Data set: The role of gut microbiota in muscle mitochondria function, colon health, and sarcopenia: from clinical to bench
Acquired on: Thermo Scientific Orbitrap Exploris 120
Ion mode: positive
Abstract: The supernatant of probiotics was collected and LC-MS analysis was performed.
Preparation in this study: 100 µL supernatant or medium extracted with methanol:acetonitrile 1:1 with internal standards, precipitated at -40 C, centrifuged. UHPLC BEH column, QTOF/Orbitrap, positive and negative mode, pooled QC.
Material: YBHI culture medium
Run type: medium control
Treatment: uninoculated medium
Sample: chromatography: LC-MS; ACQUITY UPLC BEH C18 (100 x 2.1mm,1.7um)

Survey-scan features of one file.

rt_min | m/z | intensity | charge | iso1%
3.55 | 644.3 | 3.5e5 | - | -
3.55 | 180.1 | 3.3e5 | - | -
3.55 | 761.4 | 3.3e5 | - | -
3.55 | 158.1 | 2.4e5 | - | -
3.56 | 256.1 | 3.9e6 | - | -
3.56 | 204.1 | 2.4e6 | - | -
3.56 | 144.1 | 1.1e6 | - | -
3.56 | 1077.1 | 1.1e6 | 1 | 31
3.56 | 537.8 | 1.0e6 | - | -
3.56 | 662.3 | 7.9e5 | 1 | 34
3.56 | 971.0 | 7.4e5 | 1 | 78
3.56 | 971.5 | 6.7e5 | - | -
3.56 | 527.2 | 5.6e5 | - | -
3.56 | 367.1 | 4.7e5 | - | -
3.56 | 681.3 | 3.8e5 | - | -
3.56 | 725.4 | 3.7e5 | - | -
3.56 | 665.8 | 3.3e5 | - | -
3.56 | 112.1 | 3.1e5 | - | -
3.56 | 1088.0 | 3.0e5 | - | -
3.57 | 847.9 | 2.9e6 | 1 | 45
3.57 | 583.3 | 2.8e6 | - | -
3.57 | 292.2 | 2.5e6 | - | -
3.57 | 836.9 | 2.4e6 | 1 | 56
3.57 | 1066.1 | 2.4e6 | 1 | 36
3.57 | 837.4 | 2.4e6 | 1 | 21
3.57 | 430.2 | 2.3e6 | - | -
3.57 | 848.4 | 2.3e6 | 1 | 26
3.57 | 1065.6 | 2.0e6 | 1 | 59
3.57 | 826.5 | 2.0e6 | - | -
3.57 | 359.2 | 1.9e6 | - | -
3.57 | 1055.1 | 1.6e6 | 1 | 27
3.57 | 456.3 | 1.5e6 | - | -
3.57 | 1054.6 | 1.3e6 | 1 | 72
3.57 | 314.1 | 1.2e6 | - | -
3.57 | 858.9 | 1.1e6 | 1 | 39
3.57 | 859.4 | 1.0e6 | 1 | 32
3.57 | 436.2 | 9.8e5 | - | -
3.57 | 559.3 | 9.0e5 | - | -
3.57 | 497.3 | 7.4e5 | - | -
3.57 | 1076.6 | 6.8e5 | 1 | 102
3.57 | 545.3 | 6.7e5 | - | -
3.57 | 1043.6 | 6.6e5 | 1 | 71
3.57 | 616.3 | 6.3e5 | - | -
3.57 | 299.1 | 5.4e5 | - | -
3.57 | 511.3 | 5.1e5 | - | -
3.57 | 652.4 | 4.7e5 | - | -
3.57 | 535.2 | 4.3e5 | - | -
3.57 | 521.3 | 4.2e5 | - | -
3.57 | 236.1 | 3.4e5 | - | -
3.57 | 676.8 | 3.3e5 | - | -
3.57 | 1140.1 | 3.1e5 | - | -
3.57 | 83.1 | 3.0e5 | - | -
3.57 | 654.3 | 2.8e5 | - | -
3.57 | 480.3 | 2.4e5 | - | -
3.58 | 375.2 | 3.3e6 | - | -
3.58 | 76.0 | 2.4e6 | - | -
3.58 | 826.0 | 1.8e6 | 1 | 37
3.58 | 656.4 | 1.3e6 | 1 | 33
3.58 | 625.3 | 9.5e5 | - | -
3.58 | 326.1 | 8.9e5 | - | -
3.58 | 818.4 | 8.1e5 | - | -
3.58 | 460.2 | 7.9e5 | - | -
3.58 | 1044.1 | 7.9e5 | - | -
3.58 | 612.3 | 7.4e5 | - | -
3.58 | 298.2 | 6.8e5 | - | -
3.58 | 323.1 | 6.2e5 | - | -
3.58 | 174.1 | 6.1e5 | - | -
3.58 | 809.9 | 5.2e5 | 1 | 74
3.58 | 500.3 | 5.0e5 | - | -
3.58 | 519.3 | 5.0e5 | - | -
3.58 | 810.4 | 4.9e5 | - | -
3.58 | 818.9 | 4.6e5 | - | -
3.58 | 353.2 | 4.4e5 | - | -
3.58 | 1120.0 | 3.1e5 | - | -
3.58 | 855.9 | 2.6e5 | - | -
3.59 | 626.3 | 3.3e6 | 1 | 29
3.59 | 301.2 | 2.4e6 | 1 | 31
3.59 | 176.1 | 2.3e6 | - | -
3.59 | 610.3 | 2.2e6 | 1 | 22
3.59 | 331.2 | 2.0e6 | - | -
3.59 | 780.5 | 1.5e6 | 1 | 44
3.59 | 759.4 | 1.2e6 | 1 | 36
3.59 | 357.1 | 9.5e5 | - | -
3.59 | 886.5 | 8.9e5 | - | -
3.59 | 781.4 | 8.4e5 | - | -
3.59 | 551.3 | 8.1e5 | - | -
3.59 | 788.4 | 5.3e5 | - | -
3.59 | 686.4 | 4.8e5 | - | -
3.59 | 887.0 | 4.8e5 | - | -
3.59 | 388.2 | 4.3e5 | - | -
3.59 | 807.4 | 4.2e5 | - | -
3.59 | 796.9 | 4.0e5 | - | -
3.59 | 446.2 | 3.9e5 | - | -
3.59 | 356.1 | 3.8e5 | - | -
3.59 | 796.4 | 3.7e5 | - | -
3.59 | 914.9 | 3.4e5 | - | -
3.59 | 485.2 | 3.4e5 | - | -
3.59 | 897.5 | 3.3e5 | - | -
3.59 | 453.2 | 3.2e5 | - | -
3.59 | 390.8 | 3.0e5 | - | -
3.59 | 343.7 | 2.9e5 | - | -
3.59 | 898.0 | 2.6e5 | - | -
3.60 | 279.1 | 4.0e6 | - | -
3.60 | 278.2 | 3.7e6 | - | -
3.60 | 196.1 | 2.3e6 | - | -
3.60 | 311.1 | 1.6e6 | 1 | 18
3.60 | 588.3 | 1.5e6 | - | -
3.60 | 149.0 | 1.2e6 | - | -
3.60 | 697.3 | 1.2e6 | - | -
3.60 | 210.0 | 9.1e5 | - | -
3.60 | 468.3 | 9.0e5 | - | -
3.60 | 75.0 | 8.9e5 | - | -
3.60 | 659.3 | 8.1e5 | - | -
3.60 | 467.2 | 7.0e5 | - | -
3.60 | 993.5 | 5.4e5 | - | -
3.60 | 666.3 | 4.5e5 | - | -
3.60 | 567.3 | 3.9e5 | - | -
3.60 | 821.4 | 3.8e5 | - | -
3.60 | 788.9 | 3.8e5 | - | -
3.60 | 70.1 | 3.8e5 | - | -
3.60 | 705.4 | 3.6e5 | - | -
3.60 | 914.4 | 3.6e5 | - | -
3.60 | 898.5 | 3.5e5 | - | -
3.60 | 592.3 | 3.4e5 | - | -
3.61 | 416.2 | 2.3e6 | - | -
3.61 | 362.2 | 2.3e6 | - | -
3.61 | 637.3 | 2.1e6 | 1 | 27
3.61 | 438.2 | 1.9e6 | - | -
3.61 | 456.3 | 1.8e6 | - | -
3.61 | 903.4 | 1.7e6 | 1 | 53
3.61 | 903.9 | 1.5e6 | 1 | 30
3.61 | 511.3 | 1.4e6 | 1 | 28
3.61 | 536.2 | 1.4e6 | - | -
3.61 | 892.4 | 1.0e6 | 1 | 62
3.61 | 885.5 | 9.7e5 | - | -
3.61 | 769.4 | 9.5e5 | 1 | 54
3.61 | 365.1 | 8.8e5 | - | -
3.61 | 1150.6 | 7.6e5 | 1 | 28
3.61 | 543.3 | 6.6e5 | - | -
3.61 | 329.2 | 5.9e5 | - | -
3.61 | 1150.1 | 4.7e5 | 1 | 78
3.61 | 652.8 | 4.1e5 | - | -
3.61 | 992.0 | 3.5e5 | - | -
3.61 | 1128.1 | 3.3e5 | 1 | 63
3.61 | 576.3 | 3.3e5 | - | -
3.61 | 509.2 | 3.0e5 | - | -
3.61 | 454.2 | 2.9e5 | - | -
3.61 | 1128.6 | 2.7e5 | - | -
3.61 | 799.9 | 2.6e5 | - | -
3.61 | 425.2 | 2.6e5 | - | -
3.62 | 327.1 | 3.8e6 | - | -
3.62 | 213.1 | 3.8e6 | - | -
3.62 | 678.3 | 3.3e6 | - | -
3.62 | 220.1 | 1.8e6 | - | -
3.62 | 674.3 | 1.8e6 | 1 | 68
3.62 | 547.3 | 1.5e6 | 1 | 38
3.62 | 723.7 | 1.3e6 | 1 | 20
3.62 | 370.2 | 1.3e6 | - | -
3.62 | 885.8 | 1.3e6 | - | -
3.62 | 724.0 | 1.2e6 | - | -
3.62 | 252.1 | 1.2e6 | - | -
3.62 | 496.8 | 1.0e6 | - | -
3.62 | 360.2 | 1.0e6 | - | -
3.62 | 696.3 | 1.0e6 | - | -
3.62 | 723.3 | 9.7e5 | - | -
3.62 | 892.9 | 9.2e5 | 1 | 34
3.62 | 700.3 | 9.1e5 | - | -
3.62 | 1085.0 | 9.1e5 | 1 | 37
3.62 | 814.9 | 8.3e5 | 1 | 53
3.62 | 893.1 | 8.2e5 | 1 | 38
3.62 | 886.1 | 8.0e5 | - | -
3.62 | 1084.5 | 7.6e5 | 1 | 108
3.62 | 325.1 | 7.5e5 | - | -
3.62 | 804.4 | 7.5e5 | - | -
3.62 | 803.9 | 7.2e5 | 1 | 42
3.62 | 741.4 | 6.2e5 | - | -
3.62 | 1096.0 | 5.8e5 | - | -
3.62 | 242.1 | 5.7e5 | - | -
3.62 | 433.2 | 4.9e5 | - | -
3.62 | 192.1 | 4.7e5 | - | -
3.62 | 1095.5 | 4.6e5 | 1 | 82
3.62 | 764.4 | 4.1e5 | - | -
3.62 | 799.4 | 3.9e5 | - | -
3.62 | 763.4 | 3.8e5 | - | -
3.62 | 287.1 | 3.2e5 | - | -
3.62 | 649.3 | 3.2e5 | - | -
3.62 | 992.5 | 3.0e5 | - | -
3.63 | 451.2 | 3.3e6 | 1 | 23
3.63 | 429.2 | 3.0e6 | - | -
3.63 | 216.1 | 2.7e6 | - | -
3.63 | 358.2 | 2.5e6 | - | -
3.63 | 310.2 | 1.7e6 | - | -
3.63 | 350.1 | 1.6e6 | 1 | 29
3.63 | 636.3 | 1.5e6 | - | -
3.63 | 414.3 | 1.1e6 | - | -
3.63 | 211.1 | 7.7e5 | - | -
3.63 | 577.3 | 7.7e5 | - | -
3.63 | 892.8 | 7.1e5 | 1 | 63
3.63 | 791.4 | 6.4e5 | - | -
3.63 | 883.4 | 5.4e5 | - | -
